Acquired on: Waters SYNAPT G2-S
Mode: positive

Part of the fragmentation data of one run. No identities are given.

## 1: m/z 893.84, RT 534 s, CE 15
#mz;Height
84.08;33
86.10;29
120.08;37
129.10;28
136.07;29
766.96;30
780.79;39
831.08;29
831.43;32
841.59;31
842.52;29
852.38;37
855.36;32
860.51;42
863.63;34
868.07;29
873.44;76
880.54;31
880.89;31
882.25;28
882.48;35
882.63;28
883.97;59
887.20;36
890.42;30
890.88;34
891.09;33
891.51;30
891.93;36
893.51;39
893.71;46
893.75;28
893.77;27
893.83;37
893.98;38
894.15;100

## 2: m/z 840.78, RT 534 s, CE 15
#mz;Height
70.06;34
84.04;40
84.08;53
86.10;66
120.08;50
129.10;80
136.07;58
693.96;38
699.06;34
717.92;36
748.50;59
753.43;37
761.60;56
767.68;45
768.00;36
771.43;39
779.38;39
791.43;35
792.67;33
794.93;32
799.41;31
809.37;100
810.91;42
811.04;33
815.24;44
815.82;48
816.98;33
820.38;78
820.59;41
822.57;33
823.44;33
825.00;36
827.96;65
832.36;48
838.54;56
840.43;55

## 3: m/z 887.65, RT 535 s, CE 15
#mz;Height
86.10;45
120.08;74
128.83;88
129.10;67
709.32;47
723.02;55
731.23;42
733.75;59
761.68;42
766.40;41
769.24;49
773.46;56
780.51;43
784.31;68
793.93;41
798.20;61
820.19;44
820.91;51
831.54;100
838.46;62
839.10;39
839.89;66
842.43;47
850.30;38
852.95;39
854.16;42
856.64;64
879.93;39
880.78;39
881.96;48
882.22;43
883.29;48
885.22;49
885.86;44
887.89;62
887.98;68

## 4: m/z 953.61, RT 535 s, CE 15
#mz;Height
86.10;25
129.10;34
770.20;34
773.63;24
783.38;35
786.01;25
808.86;29
814.92;23
862.17;21
867.52;20
909.39;30
910.73;33
918.21;31
920.31;27
920.85;27
922.82;25
927.13;21
931.51;27
932.72;19
939.95;20
940.72;23
945.84;32
949.21;21
951.26;23
951.46;20
951.49;20
951.64;28
952.02;21
953.23;47
953.29;30
953.36;64
953.38;29
953.49;62
953.56;100
953.63;80
953.76;30

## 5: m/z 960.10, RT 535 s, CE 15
#mz;Height
86.10;57
120.08;47
136.08;48
728.54;44
735.94;60
760.34;61
804.78;62
814.58;44
820.78;54
845.69;56
867.37;51
872.68;58
893.57;52
905.44;70
906.47;54
906.65;52
907.28;64
920.85;59
921.82;49
923.31;45
935.08;57
940.91;59
942.63;45
950.37;56
951.32;54
952.04;100
952.06;47
952.61;61
952.66;63
953.48;62
954.34;87
954.48;44
955.01;68
957.40;51
959.75;50
960.36;58

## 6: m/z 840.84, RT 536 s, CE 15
#mz;Height
50.15;53
51.25;62
56.02;55
59.42;80
60.51;100
60.88;73
62.98;73
63.00;63
63.91;50
69.60;66
70.35;63
72.31;50
80.99;91
85.05;78
88.34;55
91.75;84
93.40;53
93.47;74
96.71;54
108.61;62
113.89;65
128.81;53
129.10;88
136.07;61
154.17;55
197.58;54
732.45;77
780.87;78
788.24;66
789.22;50
805.46;61
823.55;80
825.66;50
829.25;50
833.60;53
839.02;63

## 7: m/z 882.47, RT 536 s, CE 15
#mz;Height
86.10;30
120.08;41
136.08;31
612.14;35
641.60;32
659.22;36
730.25;33
735.20;71
738.63;44
740.90;33
755.89;31
781.33;81
784.12;50
796.91;32
804.71;32
806.42;53
810.22;39
810.42;40
811.04;41
831.00;35
833.45;66
835.91;39
836.24;68
837.06;35
837.45;31
840.43;43
848.07;53
852.60;32
857.35;44
862.67;88
866.73;39
866.82;31
877.49;35
878.10;30
880.83;100
882.42;35

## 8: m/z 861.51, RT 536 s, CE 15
#mz;Height
86.10;30
120.08;51
123.62;100
136.08;39
275.48;30
650.72;25
713.70;25
716.03;33
725.15;40
735.15;25
768.01;25
777.35;25
786.02;29
793.09;34
807.75;37
815.43;50
817.19;44
824.83;33
825.53;43
826.19;25
828.02;53
830.05;26
830.73;36
833.88;42
834.56;27
834.85;24
835.97;37
836.91;34
840.55;25
843.23;34
851.65;46
855.77;24
857.54;34
859.14;51
859.21;37
861.73;37

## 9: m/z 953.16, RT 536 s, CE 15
#mz;Height
82.15;33
84.08;18
86.10;17
120.08;18
129.10;17
700.37;15
717.43;18
773.05;17
791.40;13
793.75;19
807.40;18
824.49;14
825.99;16
851.22;15
873.44;13
879.88;14
883.51;17
893.78;14
896.66;16
903.81;17
916.61;24
916.91;25
927.93;22
930.45;14
933.20;28
933.41;30
934.07;15
935.05;17
950.77;14
950.89;31
951.54;17
952.79;13
953.29;46
953.42;36
953.44;14
953.49;100

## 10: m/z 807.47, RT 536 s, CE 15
#mz;Height
84.08;50
86.10;99
120.08;100
129.10;93
136.08;47
612.74;41
631.82;48
641.34;52
665.64;72
667.59;53
708.81;40
727.73;41
732.39;48
733.27;46
738.56;63
740.53;66
742.74;64
743.39;40
751.28;42
756.93;57
765.33;72
772.11;70
774.80;43
777.83;44
781.26;61
781.67;54
782.28;74
788.41;48
789.83;56
790.78;52
797.71;44
800.27;57
801.42;75
801.71;39
805.45;55
807.48;48

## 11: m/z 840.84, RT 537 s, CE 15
#mz;Height
70.06;67
84.08;63
86.10;47
110.07;34
120.08;50
129.10;100
693.38;33
697.87;47
704.21;32
719.47;32
723.88;40
745.53;38
764.66;37
771.24;57
784.72;42
791.16;54
793.16;76
795.65;31
796.68;42
798.20;44
802.42;50
806.71;38
810.11;32
824.48;34
829.05;39
831.16;36
831.45;43
831.61;67
832.20;36
834.77;47
835.25;54
836.56;53
836.71;37
837.27;34
837.48;30
838.25;33

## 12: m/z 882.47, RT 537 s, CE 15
#mz;Height
84.08;27
86.10;36
120.08;37
136.07;41
596.57;30
661.23;27
701.87;32
719.90;27
756.80;34
758.25;100
762.34;30
762.50;40
788.03;33
789.86;47
809.19;37
813.21;71
820.47;35
820.97;72
821.70;41
821.89;53
830.11;69
831.60;28
836.91;29
837.52;28
848.95;30
852.33;33
853.03;45
855.55;50
863.94;37
872.01;35
873.27;30
875.45;37
880.91;100
882.39;52
882.48;47
882.56;58

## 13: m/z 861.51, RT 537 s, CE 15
#mz;Height
84.08;27
120.08;27
129.10;46
136.08;39
671.71;30
712.19;29
741.39;32
744.59;38
752.58;100
758.57;37
780.13;28
782.12;44
796.92;32
801.18;28
802.16;52
805.18;34
827.89;27
831.02;39
834.27;56
838.46;27
839.19;39
843.10;28
843.97;62
845.26;32
848.95;27
849.69;47
850.08;36
852.93;46
853.85;28
856.21;28
856.30;33
856.74;38
856.91;59
857.37;31
859.07;29
859.93;33

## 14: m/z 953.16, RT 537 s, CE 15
#mz;Height
129.10;17
141.10;53
721.37;14
747.97;16
766.22;14
824.99;20
860.96;21
867.98;29
869.21;26
897.75;16
913.00;20
921.21;21
926.49;25
933.54;15
937.93;19
940.68;20
941.02;23
945.81;35
946.35;37
947.00;40
948.15;16
948.28;17
951.33;21
951.35;23
951.55;24
951.63;23
952.98;14
953.07;33
953.14;20
953.29;27
953.36;100
953.40;15
953.42;55
953.47;19
953.50;29
953.54;23

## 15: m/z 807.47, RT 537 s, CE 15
#mz;Height
70.06;35
84.04;21
86.10;27
110.07;25
120.08;50
129.10;32
141.10;23
159.09;34
169.86;35
561.77;21
623.44;26
656.59;19
686.80;22
692.35;21
695.56;23
712.61;25
727.32;20
729.25;25
757.57;20
759.10;28
760.10;67
767.14;59
772.81;22
773.20;22
779.28;45
781.12;21
784.05;23
784.57;19
788.39;49
793.95;100
796.17;22
798.91;26
799.05;19
803.28;19
805.64;30
807.33;21

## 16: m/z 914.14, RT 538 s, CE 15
#mz;Height
57.06;47
57.45;71
58.69;83
60.75;47
61.85;80
61.92;42
62.69;56
65.28;61
66.39;63
68.23;66
68.27;62
70.58;47
71.71;57
72.97;73
77.89;48
86.39;68
97.15;51
103.27;54
141.48;54
166.71;59
503.76;57
753.49;44
810.49;60
813.26;54
813.93;65
825.15;63
873.34;87
879.31;100
880.59;70
889.56;50
889.73;60
892.93;44
897.49;57
898.17;45
899.60;43
909.29;91

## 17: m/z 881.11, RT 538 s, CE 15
#mz;Height
70.06;42
84.08;51
86.10;40
120.08;61
129.10;41
136.07;72
138.07;48
151.39;41
679.24;44
732.93;39
751.21;52
779.58;45
784.57;80
799.83;96
812.58;46
814.05;45
819.29;61
825.73;43
826.84;44
830.22;49
832.57;40
834.92;63
835.30;93
835.33;100
836.84;62
844.63;62
848.38;41
855.75;67
860.33;44
860.90;64
868.69;41
872.42;61
873.25;64
874.29;54
875.62;40
879.08;50

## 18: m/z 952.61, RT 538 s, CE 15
#mz;Height
86.10;41
120.08;31
162.68;100
281.38;47
651.27;30
714.98;29
717.42;31
816.13;29
840.09;51
868.12;46
874.22;40
880.14;37
888.99;30
890.35;42
893.11;31
915.86;31
916.60;37
918.26;29
918.76;57
926.18;39
926.21;29
927.93;32
933.28;31
938.06;28
941.89;48
947.08;43
949.55;57
951.02;31
951.10;33
952.29;39
952.36;49
952.43;58
952.49;73
952.60;69
952.77;37
952.92;34

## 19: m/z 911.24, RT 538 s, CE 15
#mz;Height
70.06;45
120.08;40
136.08;40
155.18;65
661.84;58
728.73;44
742.72;39
744.64;100
764.44;49
764.70;41
768.92;36
770.25;47
789.21;36
813.46;73
828.83;42
837.16;39
845.48;43
863.54;52
868.00;38
873.29;76
875.30;63
877.84;68
883.47;44
885.09;37
885.45;46
894.37;40
898.06;43
902.27;37
902.72;50
903.80;74
903.86;39
906.17;50
906.94;42
907.67;68
908.62;49
911.51;43

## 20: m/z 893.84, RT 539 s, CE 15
#mz;Height
84.08;48
86.09;47
120.08;61
129.10;100
671.63;45
703.17;35
770.92;57
787.07;31
808.63;48
820.94;35
843.03;36
856.98;56
858.00;37
859.45;34
868.03;41
869.07;35
874.18;76
875.08;82
875.65;41
883.09;38
888.80;32
890.01;35
891.47;33
891.54;47
891.58;48
891.64;38
893.61;35
893.72;41
893.89;86
893.96;45
894.01;34
894.02;43
894.06;88
894.08;34
894.13;37
894.21;97

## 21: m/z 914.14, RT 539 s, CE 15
#mz;Height
86.10;35
120.08;56
129.10;55
746.16;63
755.61;45
756.11;35
766.40;38
772.08;41
797.95;47
800.41;57
802.57;35
819.97;34
821.83;44
849.38;42
862.54;48
862.72;47
865.67;67
869.53;45
872.61;52
874.74;44
875.64;71
877.27;41
878.68;55
881.71;45
882.30;100
899.65;58
904.83;40
906.16;34
906.35;47
907.69;38
910.23;35
911.43;39
914.04;34
914.43;34
914.45;42
914.48;50

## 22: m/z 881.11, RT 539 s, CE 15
#mz;Height
86.10;41
120.08;35
129.10;28
136.07;50
155.08;27
547.59;27
675.98;28
714.24;36
735.04;42
759.49;31
805.03;44
812.65;32
813.91;100
817.73;36
822.29;28
827.95;27
829.05;43
831.55;30
834.37;28
835.02;54
838.68;49
840.76;45
842.57;32
843.83;41
844.52;45
849.51;27
854.36;32
856.16;29
859.22;70
874.38;35
874.91;38
875.65;33
877.33;26
881.19;60
881.26;37
881.39;49

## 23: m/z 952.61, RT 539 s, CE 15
#mz;Height
86.10;42
120.08;44
129.10;57
136.07;52
700.32;52
717.42;49
721.20;41
759.20;48
772.03;35
778.31;43
792.20;53
801.28;34
809.73;35
824.49;35
824.98;38
835.80;43
846.00;39
854.35;40
855.24;37
859.18;42
865.51;40
868.08;55
895.42;36
913.07;56
918.98;45
923.30;41
925.23;38
926.05;43
939.22;51
940.58;64
941.56;39
942.35;83
946.56;41
947.29;79
952.41;71
952.49;100

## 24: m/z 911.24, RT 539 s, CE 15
#mz;Height
86.10;42
120.08;37
689.48;31
720.13;28
733.62;26
761.69;36
768.51;43
771.34;28
805.26;31
812.47;28
812.49;48
828.28;53
831.94;44
832.67;28
842.22;31
842.81;31
852.77;27
852.80;32
855.01;37
866.03;31
870.94;55
873.37;82
877.48;34
879.88;29
882.19;27
886.35;62
888.66;42
891.91;39
895.70;50
902.23;47
903.56;33
903.67;38
904.14;44
905.00;32
906.33;42
909.41;100

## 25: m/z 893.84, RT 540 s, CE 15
#mz;Height
84.08;34
86.10;27
120.08;29
129.10;42
136.07;30
207.15;37
746.73;47
754.50;31
755.86;34
806.93;50
807.17;32
809.00;45
815.17;41
826.89;31
835.37;28
840.72;28
841.84;29
845.29;46
861.55;51
869.39;28
869.59;27
871.32;28
872.55;45
879.28;100
882.11;29
888.87;32
888.93;29
890.52;68
891.56;36
891.71;36
893.77;72
893.83;28
893.97;39
894.03;36
894.09;37
894.20;29

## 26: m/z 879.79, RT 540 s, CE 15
#mz;Height
52.13;56
52.69;60
55.97;43
59.66;64
59.82;61
61.52;52
61.89;79
62.78;61
66.61;73
71.36;69
71.79;81
71.85;51
76.79;54
77.60;60
80.10;53
99.66;64
104.73;55
107.18;64
211.67;63
291.78;86
733.32;41
778.42;61
788.44;100
793.05;66
803.87;72
812.67;73
825.08;92
836.14;79
842.50;68
850.65;59
850.73;43
851.79;64
852.20;71
868.17;62
872.65;76
876.15;47

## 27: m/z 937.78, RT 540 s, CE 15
#mz;Height
120.08;33
129.10;30
136.07;33
737.96;49
757.76;41
775.25;33
777.21;28
777.92;26
780.02;26
809.57;29
815.05;57
820.58;39
832.55;25
841.93;43
843.64;28
844.71;28
849.43;30
853.18;43
867.90;30
873.03;53
877.12;35
892.00;39
895.84;94
907.19;30
916.24;100
921.11;45
925.12;41
925.90;27
927.99;42
928.58;33
929.58;25
930.71;38
931.62;28
933.95;55
935.26;39
936.05;43

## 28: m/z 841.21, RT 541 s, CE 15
#mz;Height
84.08;53
86.10;66
120.08;86
129.10;67
136.07;53
143.64;100
167.49;77
225.73;40
589.14;50
674.05;48
761.55;42
773.60;44
777.08;40
784.18;48
784.67;38
788.74;38
798.22;71
800.20;42
801.74;51
812.17;43
814.15;43
819.18;45
822.42;49
825.00;36
826.56;71
826.81;47
833.25;82
834.94;38
836.34;40
836.55;65
837.03;41
838.46;38
840.87;82
840.95;38
841.41;90
841.44;40

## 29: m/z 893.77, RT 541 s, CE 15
#mz;Height
84.08;32
86.10;40
120.08;57
129.10;75
136.07;40
717.42;30
746.01;32
748.15;29
776.19;29
796.78;32
816.93;34
824.47;27
841.52;31
854.63;94
866.27;28
872.25;33
874.36;41
876.92;27
876.98;29
877.14;27
879.03;34
880.91;33
881.70;28
884.21;37
884.45;35
889.75;30
891.45;41
893.54;34
893.58;49
893.71;29
893.83;46
893.96;100
894.02;70
894.04;54
894.08;49
894.15;71

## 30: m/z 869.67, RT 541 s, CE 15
#mz;Height
110.07;32
120.08;33
129.10;38
136.07;34
613.09;45
666.55;25
679.16;22
695.07;45
702.69;41
739.86;51
753.67;23
756.47;24
757.41;27
772.54;50
783.10;24
785.28;30
786.09;100
798.31;33
802.81;41
811.95;24
824.22;34
825.42;36
827.51;50
830.05;33
830.84;82
834.52;44
836.25;36
848.23;32
849.99;38
856.75;29
857.85;28
857.95;38
859.41;27
866.56;86
867.32;42
869.57;38
